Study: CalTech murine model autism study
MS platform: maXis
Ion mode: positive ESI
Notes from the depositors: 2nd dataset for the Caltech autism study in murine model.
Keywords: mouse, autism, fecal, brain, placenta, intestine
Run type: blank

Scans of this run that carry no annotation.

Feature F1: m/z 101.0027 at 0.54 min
mass_to_charge = [95.0094, 101.0029]
rel_int = [7, 100]

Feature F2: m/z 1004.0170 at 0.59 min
mass_to_charge = [456.5098, 468.7389, 545.3514, 561.8464, 578.1624, 618.7726, 674.7823, 680.8640, 689.1412, 710.7840, 713.3424, 719.0651, 752.8953, 757.7885, 773.7980, 791.0111, 791.7598, 794.9404, 828.4819, 898.7136, 921.9885, 942.9206, 943.9911, 944.9136, 944.9998, 945.9810, 952.1719, 968.8547]
rel_int = [15, 7, 14, 10, 11, 6, 10, 8, 15, 12, 14, 11, 15, 10, 8, 6, 9, 13, 21, 10, 8, 9, 100, 12, 31, 10, 6, 8]

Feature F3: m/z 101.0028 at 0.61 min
mass_to_charge = [88.0271, 97.0314, 101.0026]
rel_int = [12, 8, 100]

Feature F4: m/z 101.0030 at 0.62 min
mass_to_charge = [79.0168, 88.0240, 97.0248, 97.9913, 101.0024]
rel_int = [7, 17, 5, 5, 100]

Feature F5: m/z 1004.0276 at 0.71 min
mass_to_charge = [304.9219, 319.1878, 403.0111, 403.4155, 447.8884, 485.0669, 501.1993, 600.7240, 670.7228, 754.1860, 830.6529, 835.5239, 835.6996, 838.0720, 864.6132, 906.4495, 921.9943, 943.8915, 943.9899, 944.9810, 945.5182, 973.1329, 985.9917]
rel_int = [11, 5, 8, 14, 6, 10, 13, 10, 8, 9, 6, 14, 9, 7, 8, 7, 17, 5, 100, 23, 10, 5, 6]

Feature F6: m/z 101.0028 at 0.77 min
mass_to_charge = [95.0038, 101.0031]
rel_int = [12, 100]

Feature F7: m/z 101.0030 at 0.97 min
mass_to_charge = [77.0705, 101.0019]
rel_int = [8, 100]

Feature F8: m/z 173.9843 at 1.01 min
mass_to_charge = [80.9488, 83.9317, 110.9773, 113.9650, 125.0039, 131.0290, 131.0635, 132.0033, 132.9556, 133.9082, 134.0210, 142.9496, 145.9973, 150.0070, 155.9743, 156.9544, 164.0465, 165.0144, 167.0136, 167.9685, 173.9816]
rel_int = [22, 18, 30, 27, 24, 48, 25, 28, 17, 31, 31, 33, 32, 20, 20, 11, 16, 34, 21, 19, 100]

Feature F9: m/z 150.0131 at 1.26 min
mass_to_charge = [81.0679, 84.9611, 119.0172, 126.9990, 128.0190, 131.9768, 132.0022, 132.9961, 150.0107]
rel_int = [12, 100, 10, 7, 5, 7, 6, 10, 14]

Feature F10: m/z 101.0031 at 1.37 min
mass_to_charge = [88.0241, 101.0048]
rel_int = [16, 100]

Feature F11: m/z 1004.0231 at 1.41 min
mass_to_charge = [86.0916, 118.9692, 235.1705, 330.1981, 387.3677, 418.9268, 420.8448, 440.0609, 458.3994, 637.9272, 653.8969, 718.6801, 782.3517, 810.9782, 832.2395, 844.5169, 854.6123, 858.8269, 859.6331, 868.6991, 883.4325, 902.9838, 908.6573, 943.8691, 943.9909, 944.9975, 945.0520, 946.0060]
rel_int = [14, 14, 8, 10, 15, 7, 23, 6, 16, 10, 10, 6, 11, 13, 7, 10, 10, 10, 8, 8, 10, 8, 12, 7, 100, 22, 10, 16]

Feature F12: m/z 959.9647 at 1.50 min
mass_to_charge = [232.0847, 239.2932, 310.1028, 561.9352, 616.3298, 643.2681, 657.6187, 701.2695, 730.9232, 789.9466, 803.6410, 826.9974, 856.5246, 860.1387, 868.0499, 910.7031, 943.9836, 957.9756, 959.9625]
rel_int = [5, 8, 8, 6, 10, 6, 5, 11, 8, 6, 7, 8, 6, 4, 7, 7, 5, 23, 100]

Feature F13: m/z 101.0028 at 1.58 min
mass_to_charge = [88.0227, 97.0279, 101.0028]
rel_int = [28, 21, 100]

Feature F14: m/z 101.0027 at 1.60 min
mass_to_charge = [79.0171, 86.0033, 88.0240, 97.0277, 97.9937, 101.0034]
rel_int = [8, 6, 31, 19, 5, 100]

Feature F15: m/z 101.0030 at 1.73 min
mass_to_charge = [79.0192, 88.0237, 97.0281, 98.0176, 98.9786, 101.0038]
rel_int = [18, 49, 43, 20, 9, 100]

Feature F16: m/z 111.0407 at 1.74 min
mass_to_charge = [87.0052, 88.0238, 96.0083, 99.0110, 100.0299, 106.0129]
rel_int = [63, 19, 100, 25, 17, 15]

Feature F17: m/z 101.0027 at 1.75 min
mass_to_charge = [84.9591, 88.0234, 89.0138, 90.9962, 97.0288, 98.0091, 101.0028]
rel_int = [8, 20, 9, 10, 20, 6, 100]

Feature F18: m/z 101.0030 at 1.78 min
mass_to_charge = [79.0175, 88.0240, 97.0281, 98.0205, 101.0031]
rel_int = [17, 21, 15, 10, 100]

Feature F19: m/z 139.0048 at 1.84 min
mass_to_charge = [78.9835, 79.0212, 86.0053, 97.9939, 98.9765, 99.9443, 107.1452, 116.0078, 116.9836, 117.9580, 124.0493, 128.0114, 130.0268, 134.9969, 139.0072]
rel_int = [9, 100, 12, 14, 8, 4, 8, 32, 12, 9, 11, 9, 7, 6, 52]

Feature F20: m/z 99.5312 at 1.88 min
mass_to_charge = [87.0045, 90.0071, 96.0098, 97.0159, 97.0277, 97.8882]
rel_int = [100, 26, 79, 20, 29, 31]

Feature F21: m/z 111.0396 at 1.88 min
mass_to_charge = [77.9980, 86.8941, 87.0049, 88.0237, 95.9739, 96.0090, 97.0307, 98.0199, 99.0144, 105.0113, 108.0432, 109.0195]
rel_int = [23, 29, 88, 18, 18, 97, 23, 22, 100, 32, 23, 27]

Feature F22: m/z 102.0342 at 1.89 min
mass_to_charge = [79.0187, 87.9989, 88.0231, 97.0286, 99.0071]
rel_int = [48, 6, 100, 54, 8]

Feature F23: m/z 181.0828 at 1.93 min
mass_to_charge = [79.0220, 101.0036, 102.0085, 102.9990, 111.0452, 111.9650, 115.9806, 122.0026, 123.0396, 124.9546, 130.9989, 131.9732, 141.9451, 141.9582, 152.9697, 158.0168, 159.9672, 161.0318, 162.9801, 163.1358, 175.9888, 181.0823]
rel_int = [10, 6, 7, 7, 6, 6, 6, 9, 11, 3, 7, 8, 6, 9, 6, 5, 21, 8, 6, 7, 6, 100]

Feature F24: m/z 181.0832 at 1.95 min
mass_to_charge = [101.0055, 113.9584, 117.0205, 123.0412, 123.0797, 132.9944, 138.9588, 139.0718, 141.9541, 155.0331, 157.9752, 158.9734, 159.9642, 162.9736, 169.0143, 174.9830, 176.9843, 177.9590, 181.0812]
rel_int = [10, 6, 11, 25, 10, 11, 6, 10, 9, 7, 23, 5, 21, 23, 6, 10, 20, 13, 100]

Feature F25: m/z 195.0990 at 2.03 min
mass_to_charge = [74.9310, 79.0213, 135.0433, 150.9676, 153.9759, 155.9717, 166.9890, 173.9813, 182.0641, 195.0997]
rel_int = [11, 18, 28, 8, 6, 8, 10, 9, 13, 100]

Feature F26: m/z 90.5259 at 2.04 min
mass_to_charge = [77.9961, 87.0047, 87.9094, 88.0230]
rel_int = [12, 28, 12, 100]

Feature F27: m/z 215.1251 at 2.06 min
mass_to_charge = [77.0083, 101.0598, 119.0871, 120.9221, 131.9305, 148.9722, 157.0318, 164.0500, 172.9567, 175.0023, 191.9746, 215.1234]
rel_int = [12, 13, 8, 8, 9, 4, 5, 16, 8, 9, 10, 100]

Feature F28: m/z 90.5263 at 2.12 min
mass_to_charge = [77.9988, 79.0206, 87.0027, 88.0230]
rel_int = [15, 18, 35, 100]

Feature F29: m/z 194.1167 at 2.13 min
mass_to_charge = [98.9743, 99.9787, 114.0495, 116.9710, 117.9970, 134.0580, 135.0426, 135.1037, 146.9899, 158.9357, 165.0577, 166.0421, 166.0901, 176.0274, 194.1195]
rel_int = [10, 8, 7, 12, 6, 8, 18, 7, 5, 7, 12, 8, 13, 9, 100]

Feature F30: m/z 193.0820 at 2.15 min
mass_to_charge = [85.0574, 124.0025, 135.0183, 135.0410, 136.0505, 143.0195, 146.0066, 149.0826, 149.1030, 152.9489, 164.9420, 165.1368, 169.9571, 170.9705, 175.1407, 178.9853, 193.0858]
rel_int = [10, 11, 14, 8, 6, 14, 11, 10, 9, 8, 10, 9, 9, 8, 6, 14, 100]

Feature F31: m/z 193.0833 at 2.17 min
mass_to_charge = [79.0490, 132.9238, 134.9756, 135.0461, 152.9536, 164.0070, 165.0201, 168.9413, 169.9599, 173.9819, 174.0744, 177.0654, 185.0526, 193.0854]
rel_int = [8, 6, 5, 7, 6, 5, 4, 3, 7, 5, 5, 5, 6, 100]

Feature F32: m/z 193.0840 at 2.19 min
mass_to_charge = [87.0456, 108.9596, 134.9770, 145.9527, 150.9861, 152.9889, 153.0112, 161.0540, 164.0499, 169.9996, 180.9183, 193.0853]
rel_int = [9, 4, 4, 7, 7, 5, 9, 7, 10, 8, 8, 100]

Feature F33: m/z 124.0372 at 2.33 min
mass_to_charge = [79.0523, 99.8843, 99.9492, 105.0342, 124.0384]
rel_int = [22, 11, 23, 32, 100]

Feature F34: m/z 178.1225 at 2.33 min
mass_to_charge = [101.0020, 107.8751, 119.0153, 132.0047, 134.9572, 134.9746, 137.9880, 150.0105, 152.0607, 155.9734, 167.0294, 167.0476, 174.9798, 178.1201]
rel_int = [100, 5, 5, 6, 13, 7, 8, 14, 10, 15, 8, 12, 7, 57]

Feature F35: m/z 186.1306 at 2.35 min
mass_to_charge = [83.0833, 84.9606, 89.0420, 103.0541, 107.0507, 110.0675, 113.0637, 125.0295, 134.9969, 140.9924, 141.0976, 153.8982, 159.0068, 163.1157, 163.9337, 164.1106, 167.1059, 169.0070, 179.9567, 186.1312]
rel_int = [10, 12, 9, 10, 16, 10, 10, 7, 11, 12, 17, 13, 13, 100, 9, 17, 11, 9, 14, 78]

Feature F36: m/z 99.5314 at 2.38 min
mass_to_charge = [77.0000, 77.9998, 87.0051, 87.0415, 88.0274, 95.0089, 96.0099, 98.0052]
rel_int = [13, 11, 100, 5, 19, 20, 11, 9]

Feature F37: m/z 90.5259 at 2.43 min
mass_to_charge = [78.5190, 79.0178, 87.0049, 88.0235]
rel_int = [7, 24, 6, 100]

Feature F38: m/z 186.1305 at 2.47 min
mass_to_charge = [79.0201, 84.9609, 89.0405, 102.9665, 114.9728, 127.0832, 128.0986, 145.1060, 157.9738, 159.0100, 162.9980, 163.0849, 163.1147, 164.1245, 165.0258, 165.1131, 167.1052, 168.9167, 174.0405, 176.0493, 177.0125, 181.1246, 181.9502, 186.1284]
rel_int = [13, 8, 6, 3, 3, 6, 8, 20, 7, 10, 5, 10, 100, 14, 5, 7, 7, 7, 8, 9, 4, 23, 6, 18]

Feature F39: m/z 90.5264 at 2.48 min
mass_to_charge = [79.0185, 86.0168, 87.0063, 88.0241]
rel_int = [100, 14, 11, 57]

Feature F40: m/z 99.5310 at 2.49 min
mass_to_charge = [85.9991, 87.0034, 96.0088, 97.0155]
rel_int = [17, 100, 47, 12]

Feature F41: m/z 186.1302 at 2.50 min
mass_to_charge = [75.0274, 84.9611, 97.9753, 112.0099, 115.9996, 127.0933, 146.9560, 157.9894, 162.0072, 163.1148, 163.9439, 163.9624, 164.1156, 165.0053, 167.0154, 169.0823, 171.1020, 177.0125, 181.9532, 183.1345, 184.0674, 184.1177]
rel_int = [20, 7, 6, 9, 6, 9, 8, 6, 7, 100, 11, 19, 9, 7, 12, 9, 7, 5, 15, 8, 15, 10]

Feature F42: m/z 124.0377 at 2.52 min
mass_to_charge = [79.0545, 122.0138, 124.0373]
rel_int = [8, 9, 100]

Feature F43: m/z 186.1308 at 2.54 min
mass_to_charge = [75.0240, 95.0158, 121.0937, 122.0730, 127.0881, 143.9947, 145.1037, 149.1279, 154.0369, 158.0207, 159.0127, 162.1044, 162.9586, 163.1155, 163.9228, 163.9378, 164.1162, 167.1029, 177.0162, 179.9507, 181.1239, 181.9559, 182.1151, 182.1359, 186.1277]
rel_int = [12, 14, 5, 12, 22, 10, 42, 7, 19, 14, 20, 12, 9, 98, 8, 11, 37, 15, 17, 9, 16, 16, 9, 15, 100]

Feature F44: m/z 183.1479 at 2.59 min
mass_to_charge = [97.9655, 98.9688, 125.0616, 141.9552, 142.9587, 144.0213, 153.9630, 156.1352, 158.0101, 158.1477, 159.9663, 168.0214, 177.0184, 177.9543, 183.1516]
rel_int = [5, 7, 5, 17, 7, 4, 4, 37, 15, 3, 34, 6, 3, 7, 100]

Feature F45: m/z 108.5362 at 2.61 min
mass_to_charge = [87.0032, 95.0290, 96.0070, 98.0180]
rel_int = [91, 66, 100, 62]

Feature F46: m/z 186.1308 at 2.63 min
mass_to_charge = [75.0267, 79.0215, 95.0834, 97.9899, 99.0630, 123.0228, 123.9976, 127.0921, 127.9765, 128.0930, 128.9509, 135.0834, 140.9980, 144.0182, 145.1038, 148.0195, 160.0054, 162.0054, 163.1144, 163.9394, 164.1128, 167.1496, 172.9960, 181.1244, 181.9971, 182.1270, 186.1310]
rel_int = [6, 7, 8, 7, 9, 9, 7, 21, 7, 6, 5, 6, 5, 8, 21, 9, 5, 4, 100, 11, 8, 3, 7, 38, 6, 4, 81]

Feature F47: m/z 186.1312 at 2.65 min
mass_to_charge = [89.0413, 116.9896, 118.9453, 125.0989, 127.0950, 128.0938, 135.0808, 145.1032, 158.0082, 159.0084, 162.0097, 162.9370, 163.1139, 163.9377, 163.9632, 164.0294, 164.0638, 166.9633, 177.0919, 177.1380, 181.1227, 181.9433, 182.1299, 182.2216, 186.1301]
rel_int = [12, 15, 12, 12, 37, 11, 8, 48, 12, 10, 15, 14, 100, 20, 7, 10, 11, 11, 12, 11, 51, 14, 7, 9, 95]

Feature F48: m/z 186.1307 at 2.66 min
mass_to_charge = [84.9586, 93.0362, 94.0357, 97.9899, 99.0642, 100.9676, 109.0604, 115.0765, 117.0711, 118.9407, 125.0335, 127.0942, 128.0924, 139.9855, 140.0045, 145.1024, 149.0994, 152.9917, 163.1147, 163.9432, 164.1149, 165.0247, 178.8439, 180.0158, 181.0548, 181.0884, 181.1304, 186.1318]
rel_int = [4, 6, 6, 6, 10, 4, 5, 7, 5, 5, 7, 16, 6, 6, 5, 10, 8, 9, 100, 8, 13, 6, 5, 5, 5, 7, 14, 47]

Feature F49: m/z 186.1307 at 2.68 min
mass_to_charge = [74.9310, 75.0238, 93.0354, 126.9662, 127.0919, 128.0179, 134.9736, 135.9460, 139.1140, 143.0860, 143.9596, 145.1043, 146.1121, 149.0612, 162.8927, 162.9746, 163.1134, 164.1178, 165.1155, 171.8155, 176.0001, 176.0206, 177.0238, 178.0348, 181.0263, 181.1293, 181.9502]
rel_int = [11, 7, 25, 9, 22, 11, 9, 7, 8, 8, 7, 53, 5, 9, 8, 9, 100, 26, 13, 7, 10, 4, 11, 9, 8, 45, 8]

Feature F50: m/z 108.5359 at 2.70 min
mass_to_charge = [78.9954, 87.0065, 94.0597, 95.0097, 96.0098]
rel_int = [59, 100, 55, 84, 82]

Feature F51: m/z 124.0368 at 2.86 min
mass_to_charge = [79.0534, 112.0471, 113.9629, 122.0150, 124.0380]
rel_int = [10, 9, 9, 13, 100]
